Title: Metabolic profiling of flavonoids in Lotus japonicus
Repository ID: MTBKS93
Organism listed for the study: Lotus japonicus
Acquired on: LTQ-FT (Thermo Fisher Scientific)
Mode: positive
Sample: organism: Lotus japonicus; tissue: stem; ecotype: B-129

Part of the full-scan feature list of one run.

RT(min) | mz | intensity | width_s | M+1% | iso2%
26.32 | 277.1393 | 2.1e4 | 7 | - | -
26.33 | 235.1804 | 1.7e4 | 8 | - | -
26.36 | 249.2058 | 3.4e4 | 5 | 18 | -
26.38 | 389.2166 | 3.2e4 | 6 | - | -
26.41 | 271.1876 | 2.1e4 | 5 | - | -
26.44 | 249.2058 | 3.7e4 | 5 | - | -
26.44 | 266.2324 | 3.3e4 | 5 | - | -
26.45 | 277.1400 | 4.2e4 | 3 | - | -
26.45 | 550.8315 | 1.6e4 | 4 | - | -
26.46 | 225.0553 | 2.3e4 | 7 | - | -
26.46 | 916.2216 | 1.8e4 | 5 | - | -
26.49 | 225.0554 | 2.6e4 | 5 | - | -
26.50 | 897.2076 | 8.1e4 | 22 | - | -
26.50 | 249.2057 | 3.9e4 | 10 | - | -
26.50 | 565.1760 | 3.6e4 | 8 | 21 | -
26.50 | 266.2323 | 3.4e4 | 4 | - | -
26.50 | 915.2187 | 3.1e4 | 18 | - | -
26.53 | 819.9878 | 1.7e4 | 3 | - | -
26.55 | 898.2111 | 4.3e4 | 21 | - | -
26.55 | 436.1448 | 3.2e4 | 10 | - | -
26.55 | 789.2077 | 2.9e4 | 7 | 43 | -
26.56 | 570.3263 | 2.5e4 | 3 | - | -
26.58 | 376.0379 | 5.6e4 | 12 | - | -
26.58 | 266.2324 | 4.0e4 | 7 | - | -
26.61 | 471.0921 | 2.8e4 | 3 | - | -
26.61 | 378.0350 | 5.6e4 | 15 | - | -
26.61 | 225.0556 | 2.4e4 | 10 | - | -
26.63 | 380.0319 | 2.1e4 | 10 | - | -
26.63 | 627.1553 | 2.1e4 | 8 | - | -
26.63 | 363.1394 | 2.0e4 | 5 | - | -
26.64 | 379.0390 | 2.7e4 | 3 | - | -
26.65 | 489.0999 | 2.7e4 | 25 | - | -
26.66 | 476.1761 | 2.7e4 | 7 | - | -
26.66 | 271.1878 | 2.6e4 | 13 | - | -
26.66 | 562.3336 | 1.7e4 | 48 | - | -
26.69 | 363.1396 | 3.1e4 | 7 | - | -
26.70 | 451.1076 | 9.6e4 | 3 | - | -
26.70 | 452.1165 | 2.2e4 | 3 | - | -
26.71 | 249.2059 | 3.8e4 | 7 | - | -
26.72 | 376.0379 | 5.7e4 | 20 | - | -
26.72 | 359.1336 | 1.9e4 | 7 | - | -
26.72 | 828.2550 | 1.6e4 | 6 | - | -
26.73 | 277.1402 | 5.9e4 | 3 | - | -
26.74 | 378.0349 | 5.5e4 | 9 | - | -
26.78 | 1059.5865 | 1.7e4 | 2 | - | -
26.79 | 249.2058 | 3.2e4 | 5 | - | -
26.80 | 260.1148 | 6.3e4 | 4 | - | -
26.80 | 1126.6381 | 4.4e4 | 2 | - | -
26.80 | 464.1397 | 3.5e4 | 8 | - | -
26.80 | 907.9301 | 1.6e4 | 6 | - | -
26.83 | 741.2231 | 3.0e4 | 8 | 29 | -
26.83 | 919.2710 | 1.6e4 | 10 | - | -
26.84 | 451.1112 | 6.0e4 | 3 | - | -
26.85 | 584.2911 | 2.6e4 | 8 | 37 | -
26.86 | 379.0396 | 4.2e4 | 3 | - | -
26.86 | 812.9892 | 3.0e4 | 3 | - | -
26.86 | 266.2324 | 4.1e4 | 10 | 18 | -
26.88 | 865.2756 | 3.7e4 | 9 | - | -
26.88 | 850.3698 | 3.5e4 | 7 | 33 | -
26.88 | 855.3252 | 2.6e4 | 7 | - | -
26.88 | 900.3126 | 1.6e4 | 10 | - | -
26.89 | 399.1648 | 8.3e4 | 10 | 24 | -
26.89 | 455.1312 | 4.8e4 | 12 | - | -
26.89 | 440.1607 | 3.1e4 | 10 | - | -
26.91 | 217.1005 | 1.9e4 | 7 | - | -
26.91 | 1101.6548 | 1.6e4 | 6 | - | -
26.92 | 501.1295 | 2.4e4 | 3 | - | -
26.94 | 249.2059 | 3.6e4 | 8 | - | -
26.95 | 610.2699 | 5.0e4 | 4 | - | -
26.95 | 479.1201 | 3.2e4 | 3 | - | -
26.97 | 378.0349 | 4.8e4 | 6 | - | -
27.01 | 380.0334 | 6.0e4 | 3 | - | -
27.01 | 225.0559 | 2.1e4 | 8 | - | -
27.04 | 266.2323 | 4.1e4 | 5 | 16 | -
27.06 | 451.1107 | 6.0e4 | 3 | - | -
27.06 | 381.1144 | 2.1e4 | 4 | - | -
27.08 | 376.0378 | 4.9e4 | 9 | - | -
27.10 | 1101.6548 | 1.7e4 | 8 | - | -
27.13 | 266.2324 | 3.7e4 | 8 | - | -
27.13 | 763.2053 | 3.0e4 | 8 | 34 | -
27.13 | 1189.3229 | 1.8e4 | 8 | 73 | -
27.13 | 370.6118 | 1.6e4 | 7 | - | -
27.16 | 249.2058 | 3.8e4 | 6 | 16 | -
27.18 | 376.0378 | 5.6e4 | 5 | - | -
27.21 | 249.2058 | 3.9e4 | 3 | - | -
27.24 | 266.2322 | 2.9e4 | 3 | - | -
27.27 | 224.5538 | 4.4e4 | 8 | 21 | -
27.29 | 249.2058 | 3.6e4 | 9 | - | -
27.29 | 814.9875 | 3.3e4 | 39 | - | -
27.30 | 818.9816 | 2.0e4 | 7 | - | -
27.32 | 266.2324 | 3.8e4 | 5 | - | -
27.32 | 881.2335 | 1.8e4 | 10 | 54 | -
27.33 | 711.1765 | 2.2e4 | 8 | - | -
27.35 | 903.2053 | 5.2e4 | 8 | 36 | -
27.35 | 919.1794 | 3.5e4 | 7 | - | -
27.35 | 927.1740 | 2.3e4 | 7 | - | -
27.35 | 1026.4778 | 1.7e4 | 9 | 103 | -
27.35 | 271.1878 | 1.6e4 | 4 | - | -
27.36 | 887.2425 | 1.0e5 | 7 | 45 | -
27.36 | 216.5670 | 8.1e4 | 8 | 15 | -
27.36 | 1041.4070 | 3.4e4 | 7 | 54 | 22
27.37 | 471.0890 | 1.0e5 | 7 | 15 | -
27.38 | 266.2324 | 3.4e4 | 4 | - | -
27.38 | 882.2869 | 2.2e4 | 6 | - | -
27.39 | 1139.6113 | 8.4e4 | 4 | - | -
27.40 | 581.1482 | 2.0e4 | 4 | - | -
27.44 | 559.3619 | 1.6e4 | 83 | - | -
27.46 | 344.1338 | 7.4e4 | 9 | 18 | -
27.46 | 364.1426 | 2.8e4 | 5 | - | -
27.46 | 816.1859 | 1.9e4 | 7 | - | -
27.47 | 266.2324 | 3.7e4 | 8 | - | -
27.47 | 389.1441 | 2.0e4 | 7 | - | -
27.47 | 271.1877 | 1.6e4 | 7 | - | -
27.48 | 1140.6096 | 7.1e4 | 4 | - | -
27.50 | 249.2059 | 3.8e4 | 9 | - | -
27.50 | 753.1322 | 2.6e4 | 9 | - | -
27.53 | 745.1382 | 3.3e4 | 8 | 32 | -
27.53 | 755.1292 | 1.7e4 | 7 | - | -
27.55 | 384.0689 | 4.1e4 | 8 | 25 | -
27.55 | 708.2455 | 3.1e4 | 9 | 20 | -
27.55 | 729.1659 | 3.1e4 | 8 | - | -
27.55 | 597.1812 | 2.5e4 | 10 | - | -
27.55 | 710.1906 | 1.9e4 | 7 | - | -
27.55 | 594.1663 | 1.8e4 | 8 | - | -
27.56 | 365.0856 | 8.1e4 | 2 | - | -
27.57 | 368.0950 | 8.3e4 | 11 | 15 | -
27.57 | 713.2005 | 3.8e4 | 8 | - | -
27.57 | 249.2057 | 3.2e4 | 3 | - | -
27.58 | 1140.6134 | 4.1e4 | 3 | - | -
27.58 | 287.1621 | 1.8e4 | 6 | - | -
27.58 | 266.2323 | 3.9e4 | 4 | - | -
27.63 | 266.2323 | 3.7e4 | 4 | - | -
27.64 | 249.2058 | 3.8e4 | 5 | - | -
27.64 | 271.1878 | 1.7e4 | 6 | - | -
27.67 | 810.3950 | 5.3e4 | 4 | - | -
27.71 | 403.1961 | 3.7e4 | 9 | - | -
27.71 | 266.2323 | 3.6e4 | 4 | - | -
27.72 | 377.0402 | 4.0e4 | 3 | - | -
27.72 | 381.1324 | 4.4e4 | 7 | 17 | -
27.75 | 795.1950 | 9.7e4 | 9 | - | -
27.75 | 919.2709 | 6.2e4 | 8 | - | -
27.75 | 811.1689 | 3.0e4 | 9 | 42 | -
27.77 | 386.6071 | 6.5e4 | 8 | 35 | -
27.77 | 386.6043 | 3.2e4 | 11 | 72 | -
27.77 | 380.0320 | 2.0e4 | 10 | - | -
27.77 | 611.1604 | 1.9e4 | 9 | - | -
27.77 | 1101.6540 | 1.7e4 | 8 | - | -
27.78 | 1126.6864 | 5.1e4 | 80 | - | -
27.78 | 250.2098 | 4.5e4 | 4 | - | -
27.79 | 249.2059 | 4.3e4 | 13 | - | -
27.79 | 266.2324 | 4.0e4 | 15 | 19 | -
27.79 | 796.1983 | 3.3e4 | 9 | 30 | -
27.79 | 920.2743 | 2.4e4 | 9 | - | -
27.82 | 506.1866 | 3.1e4 | 8 | - | -
27.82 | 271.1878 | 2.1e4 | 7 | - | -
27.82 | 1253.3379 | 1.9e4 | 8 | 56 | -
27.83 | 1139.6021 | 8.1e4 | 3 | - | -
27.83 | 1068.4261 | 1.8e4 | 10 | - | -
27.84 | 562.8432 | 1.9e4 | 55 | - | -
27.85 | 482.1348 | 2.3e4 | 10 | - | -
27.86 | 497.1055 | 5.7e4 | 10 | 20 | -
27.86 | 467.1599 | 3.3e4 | 8 | 42 | -
27.86 | 707.1942 | 2.0e4 | 7 | - | -
27.86 | 936.2653 | 2.0e4 | 5 | 67 | -
27.86 | 935.2937 | 1.7e4 | 10 | - | -
27.88 | 939.2751 | 7.4e4 | 8 | 42 | -
27.88 | 238.0882 | 5.6e4 | 10 | 20 | -
27.88 | 971.2108 | 5.5e4 | 8 | 41 | 20
27.88 | 1067.4227 | 2.9e4 | 10 | - | -
27.88 | 979.2051 | 2.5e4 | 8 | 56 | 49
27.88 | 970.2024 | 1.7e4 | 7 | - | -
27.89 | 955.2367 | 4.0e4 | 8 | 44 | -
27.89 | 478.1228 | 1.6e4 | 8 | - | -
27.90 | 707.6941 | 2.9e4 | 7 | - | -
27.91 | 380.1913 | 1.7e4 | 7 | - | -
27.94 | 810.3984 | 6.2e4 | 3 | - | -
27.94 | 378.0349 | 5.8e4 | 19 | - | -
27.94 | 856.3443 | 3.3e4 | 6 | 33 | -
27.96 | 249.2058 | 3.4e4 | 6 | - | -
27.96 | 238.0889 | 2.4e4 | 5 | - | -
27.96 | 579.1496 | 2.1e4 | 11 | - | -
27.97 | 398.2019 | 3.3e4 | 8 | - | -
27.97 | 271.1878 | 1.9e4 | 6 | - | -
27.99 | 404.1550 | 2.9e4 | 8 | - | -
27.99 | 550.8484 | 1.7e4 | 55 | 39 | -
28.00 | 266.2323 | 3.8e4 | 4 | 13 | -
28.00 | 1101.6547 | 1.8e4 | 4 | - | -
28.04 | 260.1123 | 5.4e4 | 3 | - | -
28.10 | 389.2168 | 6.0e4 | 8 | 21 | -
28.11 | 610.2683 | 4.7e4 | 4 | - | -
28.11 | 449.0970 | 1.7e4 | 3 | - | -
28.11 | 266.2324 | 4.1e4 | 6 | - | -
28.11 | 559.3613 | 1.6e4 | 10 | - | -
28.13 | 249.2059 | 3.7e4 | 13 | - | -
28.14 | 207.1603 | 8.3e4 | 4 | - | -
28.18 | 271.1878 | 1.9e4 | 9 | - | -
28.19 | 1142.6576 | 1.7e4 | 8 | - | -
28.21 | 550.8480 | 1.8e4 | 17 | - | -
28.22 | 207.1597 | 9.1e4 | 3 | - | -
28.22 | 249.2058 | 3.8e4 | 5 | - | -
